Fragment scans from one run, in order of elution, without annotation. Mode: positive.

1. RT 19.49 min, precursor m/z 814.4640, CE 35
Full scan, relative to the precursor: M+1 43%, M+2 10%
545.3711 14 | 574.4083 84 | 592.3985 76 | 634.4197 49 | 652.4880 29 | 754.4202 999 | 796.4175 22

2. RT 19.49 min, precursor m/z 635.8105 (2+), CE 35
214.3503 28 | 252.4453 24 | 255.4098 14 | 273.1556 18 | 395.6331 43 | 413.4399 32 | 426.3328 18 | 455.4068 15 | 472.5190 26 | 473.3970 46 |
515.5787 13 | 539.5427 24 | 556.9795 15 | 575.3819 999 | 576.2010 44 | 578.2823 27 | 600.5085 53 | 617.4776 120

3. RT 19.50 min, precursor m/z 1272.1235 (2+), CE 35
592.4484 28 | 593.3284 26 | 754.4585 17 | 755.5271 17 | 1030.5104 19 | 1031.3986 57 | 1048.4553 15 | 1049.5112 77 | 1090.5376 12 | 1091.5051 24 |
1109.4437 30 | 1210.6892 262 | 1211.4872 999 | 1212.4917 43 | 1253.4939 49

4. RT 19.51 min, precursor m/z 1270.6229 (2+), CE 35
574.4490 11 | 592.4719 47 | 634.4679 10 | 754.4345 25 | 1030.3688 58 | 1048.4529 86 | 1090.4897 20 | 1108.5175 24 | 1138.5276 11 | 1210.4170 999 |
1252.5293 30

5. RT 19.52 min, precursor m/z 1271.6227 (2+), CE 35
592.3785 45 | 593.4253 25 | 754.5116 30 | 755.6057 21 | 1030.3962 46 | 1031.4492 58 | 1048.4376 49 | 1049.5098 84 | 1079.4357 15 | 1090.5151 12 |
1091.5406 19 | 1108.4180 18 | 1109.5106 19 | 1193.6541 13 | 1210.4341 494 | 1211.4767 999 | 1252.4097 14 | 1253.5940 32

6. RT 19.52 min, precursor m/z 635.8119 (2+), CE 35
187.0476 41 | 274.2919 32 | 377.4383 23 | 395.9216 20 | 412.2664 22 | 413.4750 49 | 416.2493 19 | 425.3862 48 | 436.0534 17 | 455.3936 27 |
473.2421 91 | 474.5548 25 | 556.4533 30 | 574.7098 106 | 575.4293 999 | 576.4042 38 | 599.3044 19 | 617.4788 92

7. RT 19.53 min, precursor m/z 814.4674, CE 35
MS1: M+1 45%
545.3127 16 | 574.4038 71 | 592.4705 64 | 634.3825 35 | 652.4827 26 | 754.4223 999 | 796.5142 17

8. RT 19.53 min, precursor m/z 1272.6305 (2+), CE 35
592.3187 35 | 593.3907 40 | 754.4652 21 | 755.4691 23 | 756.4866 17 | 1031.5732 41 | 1032.4905 44 | 1048.7625 17 | 1049.4685 44 | 1050.5577 111 |
1092.5187 18 | 1110.5100 21 | 1210.5933 176 | 1211.6409 762 | 1212.5198 999 | 1213.4990 37 | 1253.6963 28 | 1254.4668 34

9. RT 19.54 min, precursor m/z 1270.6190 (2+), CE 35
592.4781 47 | 754.4984 34 | 1030.4078 59 | 1048.5751 82 | 1078.4531 13 | 1090.4407 24 | 1108.4337 26 | 1210.4458 999 | 1252.6172 33

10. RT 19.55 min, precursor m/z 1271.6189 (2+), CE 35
430.3679 11 | 592.5120 39 | 593.4610 26 | 754.4840 29 | 755.5223 14 | 1030.3488 39 | 1031.5048 58 | 1048.4331 60 | 1049.5360 83 | 1090.4059 16 |
1091.4833 19 | 1108.4515 23 | 1109.5544 19 | 1210.4417 541 | 1211.4581 999 | 1252.7341 14 | 1253.5793 31

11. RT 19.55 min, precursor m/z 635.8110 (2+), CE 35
207.1921 22 | 273.3048 11 | 274.1830 21 | 283.4695 13 | 341.3687 32 | 413.3713 38 | 473.4210 45 | 480.2803 14 | 495.2679 20 | 516.8049 13 |
557.4344 41 | 574.2995 44 | 575.3818 999 | 576.5261 60 | 577.8365 32 | 607.4117 14 | 617.3682 137

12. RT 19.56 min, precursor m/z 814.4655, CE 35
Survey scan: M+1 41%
545.3458 22 | 574.4085 80 | 592.4562 78 | 634.3550 39 | 652.3470 28 | 754.3915 999 | 796.3660 19

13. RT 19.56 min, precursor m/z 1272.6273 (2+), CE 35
592.4244 39 | 593.5216 23 | 755.4456 30 | 756.4695 22 | 1031.6006 33 | 1032.5409 60 | 1048.5109 18 | 1049.5315 41 | 1050.5846 73 | 1092.4528 19 |
1109.5156 21 | 1110.5226 21 | 1210.4905 98 | 1211.6648 581 | 1212.5182 999 | 1213.4617 58 | 1253.4196 17 | 1254.5352 38

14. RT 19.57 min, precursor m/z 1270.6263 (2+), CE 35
574.4410 11 | 592.3529 48 | 754.4052 33 | 1030.4164 54 | 1048.4276 89 | 1090.3950 13 | 1108.5007 29 | 1210.4279 999 | 1252.4781 27

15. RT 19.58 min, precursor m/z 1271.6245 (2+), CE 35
592.4857 34 | 593.5529 27 | 754.4984 27 | 755.4102 26 | 1030.4443 16 | 1031.5574 42 | 1048.4032 42 | 1049.5256 78 | 1090.4893 16 | 1091.5256 19 |
1109.4918 17 | 1193.3750 14 | 1210.4939 338 | 1211.5242 999 | 1252.4222 11 | 1253.4712 46

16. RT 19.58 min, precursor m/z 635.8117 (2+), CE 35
220.9604 31 | 273.1615 22 | 274.0955 22 | 397.2301 31 | 412.2617 19 | 413.3542 56 | 415.1132 34 | 458.5674 18 | 464.0763 21 | 473.2001 133 |
474.2832 16 | 481.0278 23 | 488.2770 16 | 514.7369 18 | 575.3083 999 | 575.9384 33 | 576.5391 53 | 617.3366 88

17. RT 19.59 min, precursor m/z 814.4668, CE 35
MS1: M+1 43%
545.4200 16 | 574.4537 90 | 592.4520 85 | 634.3108 40 | 652.4449 30 | 754.4202 999 | 796.5187 21

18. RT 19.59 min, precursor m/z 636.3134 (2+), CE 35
312.2078 97 | 370.2286 75 | 387.9485 90 | 397.2266 112 | 398.3657 169 | 416.7036 133 | 474.0447 150 | 479.3090 105 | 507.0526 103 | 545.6679 73 |
550.0666 103 | 555.0560 98 | 575.6575 201 | 576.5093 579 | 577.2914 156 | 592.3808 174 | 601.2287 78 | 618.2226 999

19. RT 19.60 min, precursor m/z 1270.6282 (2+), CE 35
412.3879 14 | 592.4713 36 | 754.3279 32 | 1030.4626 62 | 1048.4932 85 | 1090.5220 23 | 1108.4946 25 | 1210.4574 999 | 1252.5223 32

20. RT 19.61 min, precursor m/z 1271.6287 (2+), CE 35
412.3477 12 | 574.4384 10 | 592.4321 34 | 593.3923 30 | 754.5391 21 | 755.4645 24 | 1030.4760 20 | 1031.5461 51 | 1048.5109 41 | 1049.5804 72 |
1090.2687 13 | 1091.3740 20 | 1108.6509 14 | 1109.5234 22 | 1210.5051 378 | 1211.5573 999 | 1253.5406 36

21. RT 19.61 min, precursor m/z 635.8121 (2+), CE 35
221.2323 501 | 298.1972 138 | 365.3481 165 | 398.2499 210 | 415.1342 174 | 423.3035 261 | 455.1851 219 | 465.2849 338 | 473.3143 470 | 474.2656 353 |
482.0677 136 | 506.1621 229 | 574.2302 167 | 575.5287 999 | 600.1590 222 | 613.6699 285 | 617.2143 793 | 618.2303 386

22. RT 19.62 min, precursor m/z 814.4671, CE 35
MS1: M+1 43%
545.2883 16 | 574.3201 80 | 592.4230 75 | 634.3751 38 | 652.3060 30 | 754.3596 999 | 796.4216 16

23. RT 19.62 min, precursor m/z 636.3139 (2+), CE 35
388.2067 75 | 396.2164 62 | 397.3395 77 | 474.1810 112 | 489.2664 92 | 515.5232 75 | 537.0345 83 | 543.4028 100 | 555.0919 162 | 573.9761 139 |
576.1219 473 | 600.1509 72 | 617.6492 55 | 618.2835 999 | 627.2498 78 | 731.1890 72 | 736.8430 115 | 802.1883 53

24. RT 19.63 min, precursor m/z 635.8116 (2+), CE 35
221.1017 188 | 342.1303 91 | 369.1649 90 | 395.1913 120 | 397.3415 114 | 423.4651 165 | 465.3397 228 | 473.0674 852 | 474.2291 432 | 482.3235 277 |
506.2242 245 | 507.3885 113 | 553.9973 105 | 575.5594 365 | 600.1433 103 | 603.2282 175 | 617.2673 999 | 618.3474 270

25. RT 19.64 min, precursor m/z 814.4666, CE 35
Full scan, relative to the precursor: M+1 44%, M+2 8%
545.4453 18 | 574.3568 92 | 592.4195 80 | 634.4516 41 | 652.3472 24 | 754.3580 999 | 796.4236 15

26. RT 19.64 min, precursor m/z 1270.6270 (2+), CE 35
592.4703 49 | 754.3671 30 | 1030.4578 52 | 1048.4526 92 | 1090.4436 20 | 1108.4744 18 | 1210.4592 999 | 1252.5045 38

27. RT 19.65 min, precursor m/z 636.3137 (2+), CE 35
282.2335 80 | 342.3116 155 | 424.2422 124 | 471.9637 79 | 474.2025 393 | 489.2573 91 | 507.1238 86 | 546.2485 76 | 554.6556 85 | 555.3023 72 |
562.0716 126 | 571.0331 98 | 575.5004 74 | 576.3552 136 | 581.8380 80 | 618.1837 999 | 620.5308 94 | 812.7520 109

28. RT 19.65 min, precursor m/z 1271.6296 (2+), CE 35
574.4799 12 | 592.4154 39 | 593.4533 28 | 754.4024 20 | 755.4247 28 | 1030.4255 28 | 1031.4746 65 | 1048.4520 29 | 1049.5762 83 | 1091.4974 23 |
1109.4728 21 | 1210.6272 293 | 1211.5103 999 | 1252.5911 11 | 1253.4673 49

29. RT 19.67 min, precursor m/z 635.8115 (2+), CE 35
222.1822 117 | 342.3484 122 | 397.2026 146 | 415.1838 100 | 465.2202 140 | 473.0939 789 | 474.2560 303 | 482.3875 136 | 488.4135 103 | 506.1926 213 |
518.9040 154 | 554.1945 205 | 571.0128 189 | 575.4328 168 | 585.2289 103 | 604.5054 100 | 617.2418 999 | 618.1699 176

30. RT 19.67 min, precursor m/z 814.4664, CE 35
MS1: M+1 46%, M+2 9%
545.2498 20 | 574.4177 77 | 592.4771 53 | 634.3821 44 | 652.4426 28 | 754.4314 999 | 796.4034 17

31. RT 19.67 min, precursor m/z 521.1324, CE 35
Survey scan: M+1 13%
153.1067 35 | 179.1005 11 | 195.0522 32 | 273.1077 999 | 297.2032 64 | 315.0690 108 | 339.1913 50 | 365.1120 11 | 381.1052 96 | 383.0214 31 |
401.0830 12 | 467.0505 12 | 485.1279 89 | 502.9971 175

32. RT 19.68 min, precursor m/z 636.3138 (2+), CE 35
274.4641 63 | 342.2476 182 | 370.3148 84 | 388.1750 69 | 398.3096 71 | 429.8453 182 | 456.0249 152 | 474.0677 701 | 475.0750 83 | 489.3107 61 |
507.4396 82 | 555.1346 226 | 562.2091 61 | 576.2558 65 | 592.3004 128 | 603.9520 73 | 618.1342 999 | 622.9014 83

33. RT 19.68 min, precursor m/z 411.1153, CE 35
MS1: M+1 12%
231.2107 107 | 242.0112 93 | 261.0802 630 | 272.0743 289 | 273.9903 80 | 288.0003 196 | 314.9271 80 | 322.8043 120 | 325.0202 86 | 330.0181 139 |
365.2905 117 | 370.2046 167 | 374.8859 119 | 379.2265 104 | 379.9087 169 | 383.2608 99 | 392.9469 999 | 395.3869 144

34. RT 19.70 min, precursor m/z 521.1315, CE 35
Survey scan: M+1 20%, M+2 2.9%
153.0592 39 | 179.0540 14 | 195.0998 26 | 273.0930 999 | 297.1036 49 | 315.1081 91 | 339.1660 44 | 381.1194 66 | 383.2023 24 | 401.0676 20 |
485.0805 84 | 502.9562 141

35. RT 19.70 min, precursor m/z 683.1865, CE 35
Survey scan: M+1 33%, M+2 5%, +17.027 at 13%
273.1743 210 | 297.1354 187 | 339.2180 200 | 381.2005 239 | 399.0703 136 | 417.0686 827 | 459.1089 303 | 521.0539 472 | 525.1495 175 | 527.0553 279 |
545.0504 219 | 569.0085 142 | 587.0484 124 | 611.1581 149 | 629.1594 221 | 647.0487 304 | 664.2931 166 | 665.0834 999

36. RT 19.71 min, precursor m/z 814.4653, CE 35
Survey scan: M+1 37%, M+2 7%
545.3239 15 | 574.3657 90 | 592.5142 72 | 634.3456 49 | 652.3613 25 | 754.3821 999 | 796.5556 16

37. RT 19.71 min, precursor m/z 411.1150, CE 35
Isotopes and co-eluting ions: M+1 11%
163.1372 113 | 219.0344 92 | 260.9833 999 | 288.0905 186 | 291.0752 92 | 303.2969 74 | 305.0905 198 | 315.3532 90 | 321.1331 122 | 322.8569 80 |
341.3546 170 | 364.8590 157 | 367.1963 189 | 368.8527 105 | 383.0367 418 | 392.2258 292 | 392.9886 315 | 400.4818 639

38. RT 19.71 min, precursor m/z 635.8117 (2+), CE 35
221.1328 164 | 328.1099 96 | 342.2793 133 | 387.2402 150 | 396.9483 137 | 415.1713 464 | 423.0870 239 | 456.0262 107 | 473.1079 390 | 474.2254 393 |
488.5991 141 | 499.1827 165 | 505.8801 177 | 553.2191 103 | 606.2486 166 | 613.5048 190 | 617.1470 999 | 618.2588 181

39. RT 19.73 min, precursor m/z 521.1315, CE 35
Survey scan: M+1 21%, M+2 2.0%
153.0504 41 | 179.1564 12 | 195.1350 20 | 273.0728 999 | 297.1601 56 | 315.0680 87 | 339.2167 39 | 381.0485 73 | 383.0859 26 | 401.0959 14 |
484.9873 86 | 502.9854 132

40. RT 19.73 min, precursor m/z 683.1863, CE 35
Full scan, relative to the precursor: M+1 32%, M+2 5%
273.1990 330 | 297.2214 224 | 315.2532 261 | 339.0542 496 | 381.1522 214 | 417.1220 568 | 434.7104 191 | 435.3395 176 | 455.2437 647 | 458.9798 357 |
503.2545 286 | 520.9334 359 | 545.2812 120 | 563.1599 157 | 611.0258 148 | 629.0301 167 | 647.0432 399 | 664.8205 999

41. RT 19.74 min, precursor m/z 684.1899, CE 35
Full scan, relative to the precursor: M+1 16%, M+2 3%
229.2098 205 | 315.3450 225 | 341.2114 483 | 341.9745 325 | 382.2836 250 | 417.7694 220 | 455.5214 270 | 456.3908 360 | 460.1273 208 | 504.0219 944 |
522.1614 999 | 546.0264 274 | 554.5253 175 | 563.9114 234 | 593.8892 187 | 604.6261 191 | 648.2247 343 | 666.0610 695

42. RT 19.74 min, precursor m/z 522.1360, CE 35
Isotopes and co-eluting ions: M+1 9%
153.0635 56 | 154.1078 21 | 195.1092 26 | 273.0995 762 | 274.1082 999 | 297.2029 32 | 298.0971 57 | 315.1011 55 | 316.1452 93 | 339.0698 20 |
340.0734 57 | 381.0920 23 | 382.0918 103 | 384.0860 20 | 485.0541 25 | 486.0251 117 | 503.2189 34 | 504.0878 197

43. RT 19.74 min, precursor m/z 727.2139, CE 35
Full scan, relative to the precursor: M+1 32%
278.9133 23 | 287.0673 999 | 329.1625 32 | 353.0591 11 | 419.0554 81 | 431.1222 17 | 432.8299 61 | 449.0334 187 | 461.0884 13 | 473.1434 14 |
491.1014 16 | 563.1300 34 | 564.4762 11 | 565.2117 19 | 576.9111 13 | 580.9520 101 | 594.9760 219 | 709.2749 16

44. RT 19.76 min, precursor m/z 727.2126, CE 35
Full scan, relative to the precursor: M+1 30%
279.0364 19 | 287.0811 999 | 299.1796 11 | 329.1051 48 | 353.1561 17 | 419.1505 87 | 431.0698 17 | 432.8481 44 | 449.0356 193 | 461.0458 23 |
473.2159 26 | 490.9683 15 | 563.1418 17 | 565.0538 22 | 581.0916 132 | 595.0123 174 | 637.1285 11 | 709.1252 11

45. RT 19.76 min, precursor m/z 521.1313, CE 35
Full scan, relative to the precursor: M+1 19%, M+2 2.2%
153.1498 42 | 179.1419 14 | 195.1750 27 | 273.0940 999 | 297.1266 53 | 315.0406 80 | 339.1144 47 | 381.1391 70 | 383.0089 22 | 401.1049 12 |
485.0820 79 | 503.1196 140

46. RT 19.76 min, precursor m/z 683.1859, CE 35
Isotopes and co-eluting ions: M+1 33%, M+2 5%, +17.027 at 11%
229.1783 227 | 273.1851 142 | 315.1557 165 | 339.0770 318 | 357.1359 88 | 381.0595 149 | 399.0024 123 | 417.0500 458 | 435.0329 224 | 455.2443 999 |
503.1144 328 | 520.4811 204 | 521.2620 198 | 545.0032 159 | 622.4929 89 | 629.1646 111 | 646.6738 158 | 665.0760 542

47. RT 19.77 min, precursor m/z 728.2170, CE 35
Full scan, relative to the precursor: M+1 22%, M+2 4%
287.1092 999 | 288.0930 593 | 329.0844 36 | 330.1684 36 | 419.0101 87 | 420.1258 67 | 431.1368 30 | 432.1273 32 | 433.0493 63 | 449.0213 157 |
450.0826 147 | 521.0782 82 | 564.1904 32 | 581.0397 133 | 582.0203 127 | 594.9987 124 | 596.0095 148 | 709.5668 35

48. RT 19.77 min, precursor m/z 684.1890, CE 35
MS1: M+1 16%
274.0477 345 | 315.1571 203 | 342.1868 270 | 357.0918 339 | 418.1117 254 | 428.8849 679 | 436.0796 235 | 455.2814 999 | 456.2378 787 | 503.1774 209 |
521.6353 509 | 522.2992 400 | 559.4247 264 | 602.9108 554 | 619.9091 231 | 648.4365 262 | 652.2703 402 | 666.1931 719

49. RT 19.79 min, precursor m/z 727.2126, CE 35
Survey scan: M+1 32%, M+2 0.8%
279.0683 11 | 287.0598 999 | 329.1638 31 | 353.0400 13 | 383.1673 12 | 419.0699 92 | 431.1463 27 | 432.8672 43 | 449.0103 180 | 461.1248 21 |
473.2216 20 | 559.1666 11 | 563.0533 23 | 564.9553 28 | 576.9455 11 | 580.9821 125 | 594.9386 170 | 637.0287 11

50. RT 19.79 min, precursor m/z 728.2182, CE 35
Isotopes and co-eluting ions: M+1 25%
279.0020 18 | 287.1022 999 | 329.1995 31 | 353.2011 11 | 419.1667 110 | 431.1862 20 | 432.9344 59 | 448.9872 176 | 461.0943 27 | 473.1085 20 |
491.1174 15 | 563.1819 28 | 564.9224 35 | 577.0483 21 | 580.9730 146 | 594.9236 230 | 607.1175 13 | 709.1661 17

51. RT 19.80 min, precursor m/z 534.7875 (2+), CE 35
187.2311 185 | 219.0219 244 | 261.9185 213 | 286.1996 999 | 287.2070 269 | 308.1067 150 | 344.2770 130 | 345.4573 164 | 363.4730 187 | 373.2428 157 |
383.7600 332 | 388.7345 182 | 414.4140 208 | 448.2148 142 | 472.4617 131 | 475.5609 343 | 480.3856 170 | 801.1422 384

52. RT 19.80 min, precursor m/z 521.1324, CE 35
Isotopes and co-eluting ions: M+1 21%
153.0287 39 | 179.1365 13 | 195.1058 29 | 273.0377 999 | 297.0807 43 | 315.2104 84 | 339.2228 47 | 381.1760 66 | 383.1191 29 | 401.0255 14 |
467.0839 12 | 485.0250 70 | 502.9732 135

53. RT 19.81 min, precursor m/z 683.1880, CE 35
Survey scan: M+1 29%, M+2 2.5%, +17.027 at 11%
227.1590 77 | 229.1830 188 | 273.2564 53 | 315.1085 54 | 399.1769 51 | 417.0939 57 | 437.3969 85 | 455.1954 999 | 520.4604 74 | 521.2283 119 |
545.0424 48 | 558.8834 126 | 601.7603 65 | 602.5027 81 | 633.4158 61 | 639.0961 79 | 647.0789 96 | 665.1226 222

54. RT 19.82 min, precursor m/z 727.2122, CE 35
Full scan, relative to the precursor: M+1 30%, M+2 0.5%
287.0898 999 | 329.1346 37 | 353.2570 13 | 383.0954 16 | 419.1558 99 | 431.0876 16 | 432.9882 53 | 449.1241 168 | 461.1928 22 | 473.1009 15 |
475.2558 16 | 563.1006 27 | 565.1685 27 | 577.0467 16 | 580.9630 138 | 594.9639 205 | 636.9763 13 | 708.9129 16

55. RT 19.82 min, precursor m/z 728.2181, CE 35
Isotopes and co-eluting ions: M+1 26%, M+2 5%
279.0667 18 | 287.0666 999 | 329.1243 37 | 419.0568 120 | 431.1050 27 | 433.2324 30 | 449.1155 174 | 461.1898 18 | 473.1517 23 | 491.0733 22 |
563.0905 40 | 565.0358 39 | 577.1005 22 | 580.9796 170 | 594.9119 207 | 607.1330 17 | 637.0327 20 | 709.0569 18

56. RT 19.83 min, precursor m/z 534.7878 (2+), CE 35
162.1539 41 | 193.2476 48 | 268.3504 158 | 286.1929 999 | 338.9681 44 | 353.9880 37 | 372.0977 142 | 384.2837 52 | 404.1473 41 | 405.3904 115 |
415.9291 44 | 435.2174 74 | 444.2922 44 | 470.0370 41 | 491.4243 97 | 516.2665 129 | 517.1234 154 | 719.5426 64

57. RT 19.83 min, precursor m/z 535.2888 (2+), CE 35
205.4562 151 | 286.2011 397 | 287.4881 210 | 307.0145 146 | 373.2175 286 | 388.7098 281 | 457.5547 262 | 481.1324 238 | 486.0565 287 | 487.5405 160 |
491.2707 999 | 510.2135 354 | 517.1336 859 | 518.3575 268 | 522.0380 160 | 523.4764 317 | 736.7875 896 | 907.5439 172

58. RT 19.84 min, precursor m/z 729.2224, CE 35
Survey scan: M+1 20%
287.0832 999 | 288.1515 665 | 289.0018 322 | 331.2539 71 | 419.3282 166 | 421.0414 89 | 434.3763 88 | 449.3201 124 | 450.1595 69 | 451.2812 159 |
541.2750 73 | 558.0314 76 | 582.1850 108 | 582.9963 278 | 597.0469 334 | 608.2814 85 | 647.8852 70 | 711.4277 119

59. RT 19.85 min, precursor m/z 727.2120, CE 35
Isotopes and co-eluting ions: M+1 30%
279.0229 15 | 287.0894 999 | 329.1850 27 | 353.1657 16 | 383.1116 15 | 419.0985 95 | 431.0411 14 | 432.4988 12 | 433.1025 49 | 449.0082 168 |
461.1710 25 | 473.0633 23 | 563.2236 44 | 564.7869 15 | 577.1665 15 | 580.9902 130 | 595.0192 146 | 708.7831 19

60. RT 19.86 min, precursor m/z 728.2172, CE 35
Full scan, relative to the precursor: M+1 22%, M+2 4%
278.9454 31 | 287.1196 999 | 288.1818 375 | 329.0555 29 | 419.0698 111 | 420.1541 80 | 431.1302 26 | 432.9252 58 | 449.0276 189 | 450.0568 89 |
563.0156 28 | 564.1468 30 | 565.3468 30 | 581.0987 147 | 581.9704 91 | 594.9990 184 | 596.0243 75 | 709.3346 47

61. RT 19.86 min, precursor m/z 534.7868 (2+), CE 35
210.1792 64 | 268.3040 172 | 285.5790 82 | 286.2103 999 | 308.1508 253 | 328.4210 56 | 353.9293 130 | 369.0810 52 | 371.3370 93 | 372.1938 245 |
387.0967 118 | 405.0771 148 | 453.5679 77 | 490.3895 102 | 498.1270 138 | 499.0947 60 | 516.1440 506 | 517.2085 134

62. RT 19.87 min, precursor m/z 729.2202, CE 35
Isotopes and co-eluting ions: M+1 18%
287.0316 999 | 288.1081 782 | 289.1538 670 | 329.2097 141 | 421.1960 191 | 449.3530 99 | 451.0776 324 | 495.7230 142 | 558.2578 118 | 561.1478 101 |
567.2388 211 | 582.1349 129 | 583.1414 159 | 596.3378 230 | 597.1329 200 | 647.8309 127 | 684.7133 115 | 711.1305 275

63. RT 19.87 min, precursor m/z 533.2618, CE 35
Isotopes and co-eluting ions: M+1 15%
361.0049 167 | 363.9697 108 | 370.7101 160 | 411.1360 141 | 412.8052 128 | 444.0811 132 | 456.9745 169 | 466.5445 170 | 468.9569 356 | 472.5190 143 |
478.1639 133 | 480.5643 155 | 489.2018 999 | 497.2885 419 | 511.9061 162 | 514.6959 526 | 515.3249 395 | 523.7767 170

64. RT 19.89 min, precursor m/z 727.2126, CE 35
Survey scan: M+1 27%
279.1245 24 | 287.1306 999 | 329.1740 32 | 353.0209 12 | 371.1657 12 | 419.1140 71 | 431.0438 11 | 433.0048 50 | 448.9561 184 | 473.0369 17 |
563.1104 27 | 565.0226 19 | 577.0605 13 | 581.1124 109 | 594.9741 191 | 708.3237 13 | 709.3701 13

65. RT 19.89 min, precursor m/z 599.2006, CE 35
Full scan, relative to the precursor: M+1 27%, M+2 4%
419.1101 13 | 431.2532 11 | 461.1552 124 | 479.0385 53 | 485.1660 50 | 497.2322 12 | 515.0581 52 | 527.1599 97 | 545.1034 78 | 563.0751 999 |
580.9708 996

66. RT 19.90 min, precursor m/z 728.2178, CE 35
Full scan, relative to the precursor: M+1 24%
287.0869 999 | 288.2243 725 | 419.2285 66 | 420.2232 140 | 449.1183 155 | 450.0767 159 | 520.9215 58 | 564.1550 103 | 566.1523 50 | 581.5004 108 |
582.1991 102 | 589.1820 51 | 594.9330 85 | 595.9701 276 | 676.6676 56 | 699.3303 59 | 710.2625 114 | 713.8163 44

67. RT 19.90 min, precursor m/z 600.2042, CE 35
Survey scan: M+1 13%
292.2824 13 | 438.1313 23 | 461.6525 34 | 462.3067 81 | 471.2012 24 | 479.4557 49 | 480.1664 37 | 485.7777 35 | 510.1292 14 | 516.0586 33 |
528.2214 96 | 545.9280 90 | 564.1077 999 | 581.9572 822 | 583.1163 17

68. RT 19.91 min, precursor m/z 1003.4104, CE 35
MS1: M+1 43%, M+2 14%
522.1746 119 | 603.1637 69 | 611.1932 74 | 626.1710 67 | 629.1100 89 | 643.1989 73 | 647.2059 487 | 652.2488 240 | 679.1276 876 | 684.2547 265 |
773.2358 98 | 791.2805 106 | 809.1902 470 | 814.2583 165 | 841.1324 999 | 846.3101 105 | 953.3809 75 | 971.2863 562

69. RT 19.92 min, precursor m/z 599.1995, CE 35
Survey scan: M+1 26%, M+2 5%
418.9989 16 | 431.1793 20 | 443.0991 11 | 461.0810 142 | 479.0115 67 | 485.0887 43 | 497.1530 12 | 515.0387 48 | 527.1595 99 | 545.0587 89 |
563.0380 967 | 581.0192 999

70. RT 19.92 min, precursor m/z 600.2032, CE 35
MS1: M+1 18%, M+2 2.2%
308.3203 10 | 432.0674 27 | 439.3712 17 | 462.0851 136 | 479.1260 25 | 479.9081 19 | 485.8441 27 | 486.5150 11 | 492.1244 18 | 510.2786 14 |
516.0318 58 | 528.0846 74 | 546.1740 109 | 564.0626 999 | 581.9413 936

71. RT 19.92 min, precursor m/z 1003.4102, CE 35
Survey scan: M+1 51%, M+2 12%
464.0944 110 | 490.1120 143 | 522.1741 150 | 611.2231 77 | 626.2791 101 | 629.0792 89 | 647.2831 681 | 652.2219 212 | 679.1912 999 | 684.2109 275 |
791.2188 138 | 808.6798 82 | 809.2855 397 | 814.2639 175 | 841.2100 973 | 846.2463 194 | 935.2860 118 | 971.2852 681

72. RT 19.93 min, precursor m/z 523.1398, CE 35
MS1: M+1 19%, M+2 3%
187.9810 29 | 234.1138 57 | 251.0999 999 | 273.1420 104 | 393.8770 17

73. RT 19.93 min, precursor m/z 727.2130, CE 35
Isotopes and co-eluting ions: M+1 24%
278.9353 22 | 287.1193 999 | 329.1123 18 | 419.2115 77 | 431.1806 32 | 432.8903 34 | 441.2194 35 | 448.8683 166 | 490.3689 21 | 543.2255 18 |
564.9164 21 | 576.9268 17 | 580.9814 147 | 594.8905 225 | 646.1249 20 | 708.5997 68 | 709.5251 19 | 710.2495 20

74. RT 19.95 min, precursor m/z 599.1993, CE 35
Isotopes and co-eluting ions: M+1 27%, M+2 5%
419.0803 12 | 431.1183 16 | 461.0386 149 | 478.9742 48 | 485.0514 42 | 509.2206 14 | 514.9542 37 | 527.1215 99 | 545.1498 104 | 563.1003 999 |
580.9568 949

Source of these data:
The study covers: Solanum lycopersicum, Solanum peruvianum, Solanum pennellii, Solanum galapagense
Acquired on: LTQ-FT (Thermo Fisher Scientific)
Sample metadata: organism: Solanum pimpinellifolium; cultivar: LA1589; tissue: fruit
Project: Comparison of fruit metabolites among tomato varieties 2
